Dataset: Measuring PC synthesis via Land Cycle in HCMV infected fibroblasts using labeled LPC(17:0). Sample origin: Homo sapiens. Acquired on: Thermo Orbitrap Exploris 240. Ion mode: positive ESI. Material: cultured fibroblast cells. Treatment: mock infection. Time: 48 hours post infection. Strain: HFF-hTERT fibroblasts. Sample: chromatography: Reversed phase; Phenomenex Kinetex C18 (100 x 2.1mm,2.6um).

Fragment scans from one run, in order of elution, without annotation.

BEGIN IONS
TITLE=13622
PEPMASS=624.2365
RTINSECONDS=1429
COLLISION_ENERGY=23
580.0358 587
251.9614 503
244.7570 574
202.0889 999
132.8369 464
113.1403 459
100.9572 570
END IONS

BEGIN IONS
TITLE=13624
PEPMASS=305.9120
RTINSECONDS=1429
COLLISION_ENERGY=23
251.6232 802
161.5771 964
126.1540 804
76.7616 736
68.4463 999
67.8757 839
65.4401 762
60.4118 895
END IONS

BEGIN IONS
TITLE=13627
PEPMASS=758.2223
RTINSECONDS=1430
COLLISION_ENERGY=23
758.2238 67
716.8149 54
503.1074 531
475.0035 56
429.0887 536
415.0370 465
359.0284 361
355.0703 462
341.0179 99
299.1811 55
299.0617 999
295.1033 114
281.0511 389
239.0947 289
225.0435 96
223.8920 54
221.0850 211
149.0450 126
END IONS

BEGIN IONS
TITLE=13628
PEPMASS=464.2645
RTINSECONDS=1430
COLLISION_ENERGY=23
431.9580 782
323.2819 709
298.3510 747
283.8565 763
253.2675 745
230.1444 822
221.1945 738
101.0048 819
88.9783 999
64.0090 679
END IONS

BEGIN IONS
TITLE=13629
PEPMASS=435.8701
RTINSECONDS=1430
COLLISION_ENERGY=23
390.3129 877
377.2986 918
248.8648 826
138.9142 997
121.9039 999
57.0166 961
END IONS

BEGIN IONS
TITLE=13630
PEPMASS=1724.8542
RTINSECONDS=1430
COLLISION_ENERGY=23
656.1872 731
539.1108 697
314.1144 999
302.3791 750
301.9370 763
241.7854 771
END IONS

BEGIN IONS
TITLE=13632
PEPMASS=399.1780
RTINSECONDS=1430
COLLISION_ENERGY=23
399.1777 999
99.9899 26
82.1134 26
59.0629 26
END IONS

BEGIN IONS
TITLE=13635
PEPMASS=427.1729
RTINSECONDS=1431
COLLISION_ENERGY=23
427.1726 999
395.9892 213
330.0946 163
313.6641 176
288.0709 185
257.9512 165
224.9885 217
END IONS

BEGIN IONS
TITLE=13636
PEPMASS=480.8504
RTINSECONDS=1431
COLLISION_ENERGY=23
478.5181 818
458.9056 811
316.2680 772
240.2736 999
124.0978 877
END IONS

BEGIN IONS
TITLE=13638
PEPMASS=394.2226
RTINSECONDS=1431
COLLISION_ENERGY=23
368.2508 961
362.1450 899
311.2319 999
194.0675 916
93.8720 816
69.0349 944
57.9625 838
END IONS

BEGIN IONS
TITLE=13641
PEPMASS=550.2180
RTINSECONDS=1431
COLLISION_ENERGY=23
241.7336 999
233.1427 802
194.1543 896
159.8018 972
END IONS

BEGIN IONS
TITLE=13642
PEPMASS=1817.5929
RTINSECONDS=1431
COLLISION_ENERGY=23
320.7050 785
240.2622 770
237.0112 825
200.6156 838
193.8437 999
188.8499 932
156.9720 966
154.7747 916
END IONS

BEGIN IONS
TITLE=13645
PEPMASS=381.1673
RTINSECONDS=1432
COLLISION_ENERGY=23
381.1671 999
174.7130 55
132.9657 49
92.6877 57
88.7417 58
80.6506 53
78.8365 49
78.6394 53
61.4432 55
END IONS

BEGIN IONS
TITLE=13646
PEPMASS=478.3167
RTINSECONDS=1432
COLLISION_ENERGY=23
454.8328 798
383.3148 902
267.2908 799
261.9299 999
106.9348 747
65.9474 870
END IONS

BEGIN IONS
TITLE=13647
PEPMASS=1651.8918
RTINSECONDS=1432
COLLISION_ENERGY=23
1451.8192 999
530.8331 792
248.1467 880
END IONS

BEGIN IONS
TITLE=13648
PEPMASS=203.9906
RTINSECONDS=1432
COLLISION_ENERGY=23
203.9908 999
117.8868 195
64.0450 154
END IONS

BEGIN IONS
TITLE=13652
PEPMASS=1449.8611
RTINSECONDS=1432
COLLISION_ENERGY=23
1437.7286 850
1237.3301 874
1195.1748 999
615.9297 940
512.5455 782
376.9635 813
293.7883 814
195.2320 907
END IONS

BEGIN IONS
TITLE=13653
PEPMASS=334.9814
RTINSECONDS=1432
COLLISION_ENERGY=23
205.0234 999
102.0000 279
89.8968 276
55.9396 324
END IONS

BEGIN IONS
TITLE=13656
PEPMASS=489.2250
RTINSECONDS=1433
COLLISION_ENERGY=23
489.2252 999
478.8557 90
329.1675 80
250.0969 70
133.9831 68
85.9943 74
END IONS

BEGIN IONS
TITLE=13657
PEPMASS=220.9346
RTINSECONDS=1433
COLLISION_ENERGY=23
97.0766 186
90.9767 999
87.0158 198
70.0736 213
END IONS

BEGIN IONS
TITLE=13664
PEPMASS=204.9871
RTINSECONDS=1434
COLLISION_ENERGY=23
204.9869 999
158.8980 87
74.9226 86
72.0319 85
END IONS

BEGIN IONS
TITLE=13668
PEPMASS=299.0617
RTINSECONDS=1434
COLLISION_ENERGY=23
299.0641 993
225.1293 999
206.8212 759
176.0893 708
127.8457 728
114.9665 727
81.0073 790
END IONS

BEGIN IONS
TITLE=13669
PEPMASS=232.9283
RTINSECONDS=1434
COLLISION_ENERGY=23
230.8429 902
137.9962 970
132.1153 999
END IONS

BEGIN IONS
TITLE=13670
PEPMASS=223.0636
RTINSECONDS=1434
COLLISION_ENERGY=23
223.0634 999
180.7980 105
168.0159 102
111.1299 101
94.9880 108
END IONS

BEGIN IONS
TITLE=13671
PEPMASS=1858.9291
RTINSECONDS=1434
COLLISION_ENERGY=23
1766.5790 914
646.5192 835
411.0198 999
340.2206 937
335.8648 854
280.8873 744
252.1683 790
229.4298 789
185.4316 757
182.9022 739
166.3745 896
161.7473 781
END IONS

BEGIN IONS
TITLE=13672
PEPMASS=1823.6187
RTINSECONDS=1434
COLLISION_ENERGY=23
1348.0693 291
1189.2073 300
952.9724 311
641.7640 318
483.5137 388
427.8451 294
349.5312 264
283.6028 280
212.5213 247
203.0854 999
197.5795 283
END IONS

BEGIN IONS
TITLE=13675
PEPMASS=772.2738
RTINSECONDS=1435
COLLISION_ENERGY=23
763.6781 857
722.2623 894
715.2141 760
606.4258 909
573.6375 798
467.7515 834
460.6715 722
431.2997 999
403.7915 753
184.2072 717
158.1870 855
89.0873 744
END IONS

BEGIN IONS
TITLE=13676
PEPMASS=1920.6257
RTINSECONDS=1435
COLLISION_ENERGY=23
1409.6135 957
1105.0658 999
1096.0923 937
825.3383 982
549.4713 935
458.0002 933
320.3834 874
306.9581 851
210.9949 863
193.7646 845
END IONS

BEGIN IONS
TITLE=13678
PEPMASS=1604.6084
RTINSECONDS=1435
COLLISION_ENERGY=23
536.4367 554
474.7218 539
202.0888 999
160.5593 481
END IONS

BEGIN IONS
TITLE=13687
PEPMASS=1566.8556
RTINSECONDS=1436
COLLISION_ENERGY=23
586.8952 917
328.4304 981
319.5152 999
169.9001 955
END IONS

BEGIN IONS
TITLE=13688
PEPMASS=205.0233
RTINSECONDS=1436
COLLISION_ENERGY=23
205.0231 999
177.1627 115
102.1059 99
END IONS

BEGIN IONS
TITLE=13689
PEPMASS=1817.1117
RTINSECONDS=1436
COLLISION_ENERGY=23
1712.4093 980
1360.8462 901
1108.2635 934
490.6541 862
489.4695 838
474.7106 999
330.7338 893
210.1883 858
203.0710 863
175.5352 838
163.8482 764
END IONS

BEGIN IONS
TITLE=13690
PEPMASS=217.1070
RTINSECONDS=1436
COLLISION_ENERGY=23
217.1064 999
173.0797 231
155.0710 328
150.9971 242
89.0262 210
END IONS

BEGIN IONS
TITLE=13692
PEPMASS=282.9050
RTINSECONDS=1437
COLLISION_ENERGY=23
267.3383 999
263.7119 915
209.0801 927
165.4438 885
57.8238 962
END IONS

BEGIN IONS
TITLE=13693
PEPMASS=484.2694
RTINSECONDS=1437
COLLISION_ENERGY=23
484.2750 999
202.0655 683
180.2039 451
116.1189 435
104.9578 369
79.9574 405
69.0664 389
END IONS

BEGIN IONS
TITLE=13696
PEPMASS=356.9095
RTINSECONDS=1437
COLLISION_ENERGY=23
287.0084 933
286.7202 586
246.3008 648
202.0656 999
114.0765 650
74.9558 587
62.0327 636
END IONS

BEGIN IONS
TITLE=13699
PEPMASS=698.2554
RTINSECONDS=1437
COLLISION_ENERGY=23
650.5938 535
369.1216 805
295.1033 999
239.0945 679
226.1060 463
167.0544 584
134.8674 479
108.0427 530
104.0543 668
END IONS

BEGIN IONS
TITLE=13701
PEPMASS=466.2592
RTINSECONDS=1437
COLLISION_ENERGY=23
389.9486 796
312.1414 944
195.0253 999
178.9189 861
82.9079 825
END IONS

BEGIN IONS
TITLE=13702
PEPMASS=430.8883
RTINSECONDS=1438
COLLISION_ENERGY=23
361.0269 999
230.2028 323
122.1553 329
89.9294 352
63.8958 288
END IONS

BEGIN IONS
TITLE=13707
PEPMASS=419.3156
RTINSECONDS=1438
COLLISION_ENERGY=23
398.1225 894
322.3935 840
183.8909 731
140.9179 797
90.9769 999
63.9896 816
53.8958 721
END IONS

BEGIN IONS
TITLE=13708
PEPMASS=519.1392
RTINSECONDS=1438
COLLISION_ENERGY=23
438.5089 454
415.0363 999
299.0619 820
281.1870 511
281.1677 427
235.2773 444
END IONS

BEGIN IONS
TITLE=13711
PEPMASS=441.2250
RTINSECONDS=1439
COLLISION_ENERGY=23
441.2242 999
196.9065 43
156.0040 44
139.9487 44
56.9806 43
END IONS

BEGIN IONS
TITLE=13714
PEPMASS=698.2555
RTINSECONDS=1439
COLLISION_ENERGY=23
632.9551 982
542.4478 999
506.6892 989
392.7778 991
279.8681 926
END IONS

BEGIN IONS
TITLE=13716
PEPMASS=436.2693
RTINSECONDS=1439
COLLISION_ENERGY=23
353.3631 999
190.4270 944
96.0179 887
55.9854 863
END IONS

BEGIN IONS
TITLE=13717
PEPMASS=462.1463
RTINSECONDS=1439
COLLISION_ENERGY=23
228.9430 999
193.9281 782
192.4215 956
167.7233 784
158.4059 879
98.6422 963
97.3562 781
91.1645 888
87.2126 817
77.2015 696
57.8973 897
57.2590 802
57.1890 718
56.4495 755
54.2087 873
END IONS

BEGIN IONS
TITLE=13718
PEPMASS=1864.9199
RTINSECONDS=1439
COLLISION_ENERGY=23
1520.6132 807
1308.2407 999
836.0156 842
800.7340 836
661.1097 848
377.7677 810
377.0370 865
321.4233 814
217.7780 763
205.2221 772
203.9056 715
END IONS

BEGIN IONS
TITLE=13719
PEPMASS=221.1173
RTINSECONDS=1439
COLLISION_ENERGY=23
221.1173 999
206.2558 55
110.1393 66
90.9767 397
69.0978 54
END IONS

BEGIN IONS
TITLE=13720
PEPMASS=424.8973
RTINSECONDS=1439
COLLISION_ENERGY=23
356.8487 999
303.9890 686
261.7481 726
149.1080 670
99.9941 695
74.9243 793
END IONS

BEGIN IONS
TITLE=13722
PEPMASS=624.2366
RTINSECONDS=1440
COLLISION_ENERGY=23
286.2229 934
283.2965 864
239.0954 883
226.8089 999
84.9013 851
END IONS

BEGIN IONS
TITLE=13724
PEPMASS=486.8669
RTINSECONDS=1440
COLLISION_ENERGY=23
292.9017 999
166.1539 925
161.0408 929
113.0709 827
56.9047 895
END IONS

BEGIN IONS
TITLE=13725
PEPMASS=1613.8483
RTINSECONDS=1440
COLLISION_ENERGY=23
1301.5624 894
679.2431 866
379.6960 999
357.9946 743
310.4561 832
270.2122 896
267.6350 808
163.7735 848
END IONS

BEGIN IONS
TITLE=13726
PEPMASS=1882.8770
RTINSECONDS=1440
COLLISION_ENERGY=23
1831.6714 788
1769.7001 999
1721.9011 874
1652.9030 823
1639.2773 750
1631.4513 863
834.4563 715
287.8418 786
258.0202 848
179.5963 674
END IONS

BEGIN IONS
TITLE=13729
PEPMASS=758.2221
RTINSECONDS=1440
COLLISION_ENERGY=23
503.1075 483
482.9577 58
474.9969 61
429.0890 739
415.0365 479
359.0295 333
355.0710 489
341.0190 122
299.0618 999
295.1018 123
281.0512 423
242.8933 60
239.0953 230
225.0436 92
221.0846 123
167.0556 101
107.9671 70
97.9099 60
END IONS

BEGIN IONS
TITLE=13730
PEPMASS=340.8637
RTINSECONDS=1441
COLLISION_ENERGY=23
273.1168 602
268.8643 631
203.8864 584
202.0658 991
173.0965 999
122.0750 604
90.9040 544
80.9478 732
END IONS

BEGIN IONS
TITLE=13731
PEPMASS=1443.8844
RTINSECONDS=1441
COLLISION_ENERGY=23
1266.6991 924
1183.4590 791
1058.1919 826
939.1481 802
681.2198 842
600.9272 999
511.6572 849
294.0476 772
272.9975 794
185.8663 668
150.8648 892
END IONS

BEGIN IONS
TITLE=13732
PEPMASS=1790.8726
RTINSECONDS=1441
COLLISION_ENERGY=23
926.1570 557
919.7186 588
775.2844 488
648.1238 632
484.0295 550
338.0669 490
290.1318 577
202.0888 999
END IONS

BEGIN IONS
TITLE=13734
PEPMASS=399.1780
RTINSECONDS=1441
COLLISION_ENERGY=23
399.1776 999
336.8891 27
227.7376 22
155.8068 27
133.0035 27
87.1200 25
85.0136 23
71.9534 22
70.0721 21
END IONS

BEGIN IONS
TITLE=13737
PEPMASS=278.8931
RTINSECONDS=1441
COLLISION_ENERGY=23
193.8696 781
181.7404 840
152.4579 764
146.2327 700
129.7945 753
93.3301 712
90.3270 716
80.8285 783
67.3464 999
66.1658 988
END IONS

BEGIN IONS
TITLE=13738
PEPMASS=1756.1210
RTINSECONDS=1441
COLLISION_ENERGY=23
1153.1504 862
1122.3655 938
895.5522 999
668.8924 873
469.2061 962
208.0245 887
177.0134 771
176.6230 918
END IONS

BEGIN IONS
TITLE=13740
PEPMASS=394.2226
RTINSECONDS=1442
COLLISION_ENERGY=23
100.8957 760
71.9174 986
68.9482 999
50.9887 720
END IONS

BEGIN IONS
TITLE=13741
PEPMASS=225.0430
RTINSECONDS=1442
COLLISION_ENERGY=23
225.0427 999
185.0990 356
185.0888 366
138.1449 470
95.9641 457
END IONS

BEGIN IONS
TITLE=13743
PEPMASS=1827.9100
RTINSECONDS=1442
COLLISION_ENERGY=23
1349.1699 984
1211.5604 867
1210.1582 999
870.7778 806
519.3590 771
452.5546 854
373.1875 764
298.9726 835
283.2140 720
184.2517 771
183.7980 769
174.3987 902
163.1640 896
158.1841 853
END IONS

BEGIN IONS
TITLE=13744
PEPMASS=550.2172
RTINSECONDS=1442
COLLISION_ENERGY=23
440.9346 899
167.1732 957
114.7821 793
95.4450 999
66.6582 799
63.2764 907
END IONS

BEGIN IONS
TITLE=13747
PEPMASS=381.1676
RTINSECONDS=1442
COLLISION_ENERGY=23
381.1671 999
244.0171 51
202.0655 119
158.1012 57
109.0121 60
57.0371 55
END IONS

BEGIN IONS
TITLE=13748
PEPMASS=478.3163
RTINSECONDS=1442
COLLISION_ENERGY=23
442.0982 999
331.7382 872
294.0155 946
290.3376 923
231.9009 978
205.2489 938
148.1898 934
110.1453 870
90.9777 963
END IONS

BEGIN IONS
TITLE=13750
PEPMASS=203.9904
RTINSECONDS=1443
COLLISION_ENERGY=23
203.9902 999
80.4376 165
64.6325 165
63.8813 154
55.1932 169
END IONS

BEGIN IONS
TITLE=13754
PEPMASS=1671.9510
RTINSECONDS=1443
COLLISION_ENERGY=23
1107.0216 999
1085.3429 789
1067.8760 845
924.7183 780
858.1150 774
797.4032 812
464.7354 679
358.7407 670
347.7029 729
291.8334 813
240.8223 787
188.9658 649
179.8354 708
166.8491 648
162.9354 705
155.5882 848
END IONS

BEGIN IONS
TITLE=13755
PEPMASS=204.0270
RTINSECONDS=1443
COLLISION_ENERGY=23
204.0272 999
77.9433 145
70.9379 135
END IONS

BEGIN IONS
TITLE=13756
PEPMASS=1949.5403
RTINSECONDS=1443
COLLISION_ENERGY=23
1310.1615 826
1218.1752 877
1136.8469 952
1106.5576 802
889.5902 889
763.5991 802
598.4329 999
518.5010 836
415.4324 844
415.3962 859
403.1506 869
344.5127 773
203.6813 822
171.4040 772
END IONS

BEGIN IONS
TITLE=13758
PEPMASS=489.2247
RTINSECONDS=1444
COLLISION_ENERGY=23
489.2245 999
470.4044 68
418.9965 136
391.0568 74
354.3518 64
155.9551 72
END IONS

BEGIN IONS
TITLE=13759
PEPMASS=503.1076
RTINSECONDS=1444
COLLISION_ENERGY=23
415.0378 662
299.0619 999
281.0512 336
197.8043 257
186.1028 297
179.0494 237
115.9379 203
73.9527 268
72.1049 220
64.0727 220
END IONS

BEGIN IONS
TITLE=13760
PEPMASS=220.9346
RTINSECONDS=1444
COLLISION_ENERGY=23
120.9163 243
90.9768 999
END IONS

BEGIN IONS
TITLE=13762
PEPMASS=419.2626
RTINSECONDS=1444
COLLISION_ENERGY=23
413.1274 842
368.6773 952
315.9521 999
185.9248 774
185.2244 780
178.8718 694
156.1553 742
END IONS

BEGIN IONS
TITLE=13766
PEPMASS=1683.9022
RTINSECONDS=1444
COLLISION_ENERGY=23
1017.4807 924
908.9413 999
790.2028 838
471.1401 946
362.6107 930
339.6989 981
222.4404 837
184.9843 878
END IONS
